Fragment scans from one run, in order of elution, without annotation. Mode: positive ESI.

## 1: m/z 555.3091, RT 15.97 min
235.0060	6
237.1137	5
313.1457	17
315.0806	5
385.0457	3
385.7026	3
423.1867	5
461.4135	23
462.2807	4
467.1310	7
493.2314	4
511.1842	18
512.2877	5
513.2935	5
519.3396	100
519.5702	7
520.3619	32
521.3655	5
535.2296	4
538.4050	4
539.3794	5
553.2325	9

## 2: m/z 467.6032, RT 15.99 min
133.0573	16
147.0478	16
149.0225	17
161.0796	21
171.0359	29
203.1296	17
239.1292	100
241.1641	35
259.0485	26
283.1903	75
300.7098	16
311.0306	32
325.1157	16
355.0482	83
405.2170	19
409.2537	27
421.3126	79
423.1320	42
448.4200	33
449.3603	48
451.2188	82
452.2333	33

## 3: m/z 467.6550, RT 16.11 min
133.0427	23
135.0811	23
149.0862	28
196.0725	36
239.0299	65
259.0312	95
283.1331	100
284.2008	19
311.1334	35
355.1197	66
400.1470	20
405.0986	20
409.4142	21
420.9655	32
421.2800	70
423.2050	48
424.0796	31
430.3173	25
448.3324	21
449.0603	30
450.2481	31
451.2874	84

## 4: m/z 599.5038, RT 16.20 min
256.1300	22
302.2951	11
314.1581	15
342.2199	18
416.3665	18
433.2386	100
449.2314	21
467.2036	47
507.7365	12
511.1191	20
511.3807	14
531.6500	12
537.1210	10
537.3302	12
555.1893	81
555.4330	16
556.1923	19
580.3861	16
581.1371	10
581.3229	18
582.1620	17
597.3786	18

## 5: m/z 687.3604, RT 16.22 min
196.0908	11
417.9323	7
419.0088	5
445.0764	6
495.4928	6
511.2869	8
512.2350	6
513.2299	8
515.4486	6
517.3401	27
555.1372	6
599.2517	11
600.2642	13
601.1547	8
640.3323	100
641.2526	37
642.3406	8
643.2537	19
649.5203	6
668.3398	18
668.9080	6
685.3720	15

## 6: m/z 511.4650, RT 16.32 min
283.1675	100
327.1972	32
342.9964	35
343.1638	22
371.0552	33
379.1162	16
380.2284	21
383.2880	19
418.6776	19
445.0505	21
455.2838	18
464.3929	21
464.9503	29
465.2804	24
467.2282	60
468.3549	25
492.5947	18
493.4156	38
494.2639	35
495.2366	61
509.2253	19
509.4927	27

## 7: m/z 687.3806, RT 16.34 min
196.1287	11
405.2354	6
429.9614	7
511.2761	5
515.3194	11
517.2870	5
527.3896	6
555.2533	5
599.1229	5
600.2213	20
601.1794	6
640.3318	100
641.2511	40
641.9203	4
642.3819	5
643.2897	23
644.2748	5
662.6364	5
668.3882	18
669.3781	16
685.1343	7
685.3327	5

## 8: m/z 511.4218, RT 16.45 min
283.1538	100
323.0219	20
327.1176	33
343.0754	51
344.8476	17
360.0335	16
373.0047	13
421.2146	28
422.9955	15
424.2407	15
425.1954	16
449.1568	14
457.4909	13
465.1821	17
465.4046	23
466.2405	39
467.1448	47
468.1718	25
485.4607	18
493.1320	14
493.5178	25
495.3530	74

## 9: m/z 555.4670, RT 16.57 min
245.2406	17
281.1161	17
284.2408	17
311.3829	33
327.1693	68
347.1096	23
355.2410	17
367.0851	27
371.1356	28
387.1064	35
405.1395	19
425.2093	32
508.6042	20
509.3482	27
511.2541	100
512.1648	23
513.0549	22
519.4697	23
521.5412	22
537.4769	26
538.1455	53
539.3402	36

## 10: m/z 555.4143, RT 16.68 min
237.1351	21
254.0841	14
259.0480	40
270.2405	15
298.1918	17
327.1396	32
328.3576	13
347.1298	22
371.1216	42
387.1302	29
423.1227	16
429.3074	16
459.2094	13
472.1896	20
487.1142	25
494.2626	24
508.2567	20
509.4288	20
509.8413	13
511.2084	100
512.2494	55
537.2169	24

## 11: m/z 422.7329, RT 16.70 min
134.0988	13
148.1119	11
162.1148	3
195.0732	4
296.1841	4
322.1679	7
323.1076	3
336.2288	100
337.2273	32
338.3036	4
350.2358	10
351.3213	5
364.2793	3
365.2074	3
377.2273	5
378.3080	4

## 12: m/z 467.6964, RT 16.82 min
149.0884	22
177.1537	20
203.1496	26
239.1100	70
239.9924	22
259.1057	61
273.2211	21
283.0837	76
284.3004	23
311.0877	42
312.0581	22
338.2099	24
354.9678	38
366.0532	19
409.2634	27
420.8656	19
421.3005	100
422.1650	48
423.1697	31
449.2412	28
450.2686	26
451.3070	78

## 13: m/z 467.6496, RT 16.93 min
133.0741	11
149.1574	15
163.1634	12
215.0868	11
217.1139	12
239.1185	24
240.0023	14
259.0552	23
283.1185	31
295.0745	11
311.0668	21
316.2969	14
355.0744	28
411.2698	10
420.8859	15
421.3228	17
423.1348	20
424.1582	11
447.7294	12
449.0721	23
449.2470	17
451.2995	100

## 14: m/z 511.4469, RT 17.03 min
256.2120	18
283.1078	100
303.0922	22
327.2233	47
343.0869	80
343.7279	16
344.1015	15
344.8344	22
357.2178	19
370.3344	13
371.1446	48
379.0957	15
405.2635	18
413.2142	17
465.3199	34
466.1856	15
467.1896	75
467.4752	16
493.4672	39
494.3418	18
495.1284	40
495.3055	17

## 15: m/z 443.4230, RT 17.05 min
226.9525	6
261.0834	34
270.9630	12
271.1281	10
274.8278	6
275.7173	22
309.0611	9
311.2197	7
315.1127	11
331.1543	7
357.0824	100
358.0704	19
359.0132	10
367.3523	6
375.1606	8
382.2904	6
397.1388	20
398.2601	15
424.2536	6
425.3715	10
426.2370	14
441.3310	9

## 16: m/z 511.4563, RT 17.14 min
228.0835	15
256.2693	15
283.1318	100
303.0906	18
327.1541	79
343.0555	77
343.6613	26
361.1177	22
426.2093	13
429.3186	14
443.9071	23
449.1531	32
457.2340	13
465.2930	25
466.2308	18
467.1545	72
467.2521	19
476.1103	13
491.2126	23
493.3171	15
495.3055	58
509.2040	18

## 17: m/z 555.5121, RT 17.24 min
270.3207	22
283.1089	21
311.3034	17
327.2938	30
347.1846	20
371.1448	45
385.1029	31
387.0580	54
405.1355	27
423.1631	28
443.3032	17
449.0815	24
467.2209	29
495.3867	19
511.2120	100
512.1133	19
513.1063	20
521.4355	70
522.5882	17
537.2605	30
538.4554	16
539.2953	18

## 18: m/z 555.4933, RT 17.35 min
235.0640	16
259.0344	23
317.2094	16
327.0974	24
358.1472	15
369.6776	17
371.0981	51
387.0910	31
387.2386	15
389.0647	13
405.1539	14
493.2284	27
501.4491	14
509.2611	15
511.2957	100
519.1469	12
521.3749	13
537.3354	22
538.2360	17
539.0210	28
539.2625	26
550.5630	12

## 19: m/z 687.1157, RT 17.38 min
196.0141	11
388.9543	5
417.1014	6
428.9886	13
430.0387	9
431.0431	10
493.2271	5
515.3409	6
543.5488	5
599.2231	15
600.1728	18
612.2969	5
640.2921	100
641.2662	25
642.3546	7
643.2108	25
668.4011	9
669.1624	8
669.3870	8
683.3315	9
684.4032	10
685.4017	6

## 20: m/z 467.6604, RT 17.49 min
149.1359	16
191.1481	16
192.0842	22
239.0403	72
250.8970	16
257.1087	16
274.7719	24
283.1326	57
311.0186	25
337.1638	17
355.0714	32
395.2406	19
399.2108	27
401.1411	19
421.2740	100
422.2262	22
423.2273	48
424.1224	21
449.3640	20
450.3736	29
451.1976	58
453.5219	16

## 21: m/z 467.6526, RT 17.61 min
161.1133	41
191.1261	36
215.1133	36
259.1929	98
283.1224	100
311.0826	45
338.0462	41
355.0228	60
383.0504	32
401.1131	32
421.3485	99
422.0853	34
423.1941	96
426.2815	49
449.3562	40
450.2198	78
450.9498	35
451.3184	88
462.7220	41
463.5015	40
464.8427	32
465.4466	51

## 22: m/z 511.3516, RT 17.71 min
221.0229	47
228.1169	39
249.3030	40
283.1384	82
303.0764	100
327.1387	95
342.9233	43
371.1079	98
373.0735	55
382.2242	61
448.6635	70
449.2351	60
465.3329	44
467.1843	93
468.3204	55
483.1021	38
484.7859	39
489.2865	57
491.3581	42
493.3287	70
495.2972	99
503.0531	39

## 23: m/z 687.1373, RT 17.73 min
360.9214	6
417.0244	6
429.0746	8
449.1523	7
538.6160	6
555.1554	6
597.3297	8
599.2799	13
600.1910	26
601.3212	7
640.3453	100
641.3033	37
641.9280	6
642.3238	10
643.2961	33
644.2238	6
664.3536	6
667.8618	6
668.3666	30
669.4519	9
683.3273	7
685.4321	10

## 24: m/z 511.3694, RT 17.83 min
231.9906	45
256.2089	54
283.1562	63
327.1614	25
343.1391	38
352.0457	25
361.1571	23
446.7719	24
467.2217	100
469.2598	39
472.0230	25
472.3069	38
474.3681	27
483.3065	27
486.5774	63
488.8442	43
489.4608	35
490.8230	47
493.2031	41
495.2086	30
495.4106	41
504.2717	25

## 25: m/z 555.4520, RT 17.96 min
222.1134	35
318.1675	27
371.2301	31
435.2094	28
449.2195	25
493.3174	34
511.2669	96
514.2092	51
531.2313	28
532.2509	50
533.0159	41
533.6125	28
535.2328	37
535.8925	36
536.3806	38
537.2556	24
538.0990	39
538.4545	27
539.2419	100
546.6293	33
548.9592	24
551.2809	33

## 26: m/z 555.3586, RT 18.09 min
222.0875	35
361.1336	31
449.2126	22
455.1931	19
455.4944	21
467.1595	20
482.2109	45
493.1690	39
508.8787	18
511.2465	100
512.2156	31
514.0791	21
514.9913	19
524.1163	18
530.3021	28
533.2307	27
535.6167	19
538.2185	23
539.2335	23
539.7432	21
549.3723	29
553.2816	18

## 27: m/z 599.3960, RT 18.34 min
361.0557	18
423.2282	19
449.1609	24
467.2066	18
475.4920	17
511.2490	19
518.8656	18
535.2341	31
537.2435	25
537.8695	23
551.9580	26
555.2377	100
556.2452	57
579.1425	16
579.7288	24
580.0771	17
580.2881	20
581.3105	20
582.4165	25
583.0533	19
586.8031	19
590.2736	35

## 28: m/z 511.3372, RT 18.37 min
244.0531	22
383.8389	22
405.1863	24
413.1745	51
455.2094	65
458.1158	30
466.2710	28
467.0305	33
467.2482	62
472.0845	39
481.6516	26
488.2446	27
490.5110	34
491.5112	77
492.0157	27
493.3602	70
494.4640	36
498.5261	29
500.9644	100
505.3842	37
508.2783	28
508.8436	22

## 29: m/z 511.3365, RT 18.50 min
430.1621	54
449.1751	45
450.1284	42
455.9789	60
459.7719	50
464.0282	65
467.2051	98
471.6871	45
477.0575	46
482.0037	45
487.4459	54
487.9617	94
489.7264	63
492.2829	70
493.2586	100
493.9998	55
494.7545	50
495.8611	82
498.5386	54
499.8013	78
501.1715	88
504.5491	59

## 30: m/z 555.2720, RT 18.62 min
361.9059	75
362.8421	40
363.8579	31
449.2449	23
475.0873	31
491.8707	21
494.5824	22
509.6798	37
511.2598	100
512.1890	30
518.8497	24
520.1589	21
525.0142	28
525.6315	25
533.2999	20
534.1805	23
534.6182	34
536.1349	25
543.3656	25
544.7500	30
545.8182	23
549.6467	23

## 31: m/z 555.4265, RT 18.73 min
362.8889	41
449.1519	23
465.0148	27
467.2735	20
480.7437	36
492.3279	23
493.2254	56
494.1516	19
494.8804	30
495.4932	28
509.6147	24
511.2455	100
513.5277	20
516.4923	22
523.0219	29
524.1812	46
528.1008	22
532.0858	29
541.0220	27
542.1995	27
544.4620	27
552.7174	25

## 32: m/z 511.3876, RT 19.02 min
236.2094	27
463.9369	63
464.2950	27
467.2498	55
472.7121	25
484.7701	36
486.9793	30
487.5930	34
488.0408	42
488.8928	26
491.1086	26
491.3698	28
491.9940	100
493.1689	65
493.7235	37
494.4200	69
497.2138	34
497.4962	35
501.4816	53
503.5224	27
503.7970	27
506.4566	27

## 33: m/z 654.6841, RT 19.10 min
196.0766	91
200.0361	23
210.0993	100
210.9991	10
214.1049	72
215.0945	15
228.1542	28
295.1468	9
427.2097	10
439.9677	9
441.2802	13
442.3717	12
497.6782	12
526.2148	10
527.2518	16
535.0532	19
541.3858	26
542.2164	15
608.3347	15
626.2780	33
628.8657	15
633.1434	14

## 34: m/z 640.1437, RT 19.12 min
187.0024	6
196.0675	100
197.0619	10
214.1064	90
240.1156	7
314.1447	8
426.7719	6
427.2160	27
441.1472	13
500.3991	12
527.2853	48
549.7722	9
555.1473	7
558.9519	6
573.1783	6
613.0871	10
617.0217	9
621.2452	87
622.2474	39
622.3737	6
623.2373	14
630.6157	15

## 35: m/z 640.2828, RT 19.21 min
186.1362	4
186.8973	8
196.0545	100
214.0753	46
215.1089	6
232.2405	6
268.0537	7
414.2404	7
427.1434	35
428.1100	7
428.2804	6
527.3008	49
528.2457	15
533.5529	9
535.1468	5
580.9907	4
592.7119	4
612.2619	22
619.4711	4
622.3079	39
623.3510	12
633.6634	23

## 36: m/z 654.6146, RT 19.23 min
186.2107	10
188.0530	7
196.0716	100
200.2249	16
210.0584	59
214.0614	19
228.0367	30
228.9591	7
314.1804	8
332.0848	7
427.2316	43
440.8175	8
441.3075	16
527.2761	8
528.3490	9
541.1800	16
591.0533	6
595.3969	11
609.2097	9
626.1417	9
636.0159	7
640.3210	15

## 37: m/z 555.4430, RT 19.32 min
209.1154	12
261.1039	18
303.0842	10
317.0845	12
381.0842	19
422.2091	9
487.4352	22
497.5843	12
498.7094	26
506.4312	18
507.4070	18
507.6694	32
508.0559	14
509.3034	11
511.2960	71
514.7665	23
533.4594	18
534.5930	16
538.0219	100
538.4930	14
545.4282	17
552.4907	29

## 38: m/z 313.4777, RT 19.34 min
109.0611	88
131.0843	90
169.0220	26
187.2092	44
192.0218	35
239.0251	100
257.0214	24
257.2529	79
258.2755	64
265.9597	51
268.1157	24
268.8031	63
269.8160	37
271.2718	69
276.1782	64
283.8305	50
284.1938	23
286.8353	28
293.7407	49
294.1179	36
296.2718	52
296.8356	60

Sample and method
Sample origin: Fungi
Instrument: amaZon X
Preparation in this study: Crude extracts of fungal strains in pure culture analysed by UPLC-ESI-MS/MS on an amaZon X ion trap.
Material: crude extract of pure fungal culture
Method: UPLC-ESI-MS/MS, amaZon X
Setting: root endosphere isolate
Project: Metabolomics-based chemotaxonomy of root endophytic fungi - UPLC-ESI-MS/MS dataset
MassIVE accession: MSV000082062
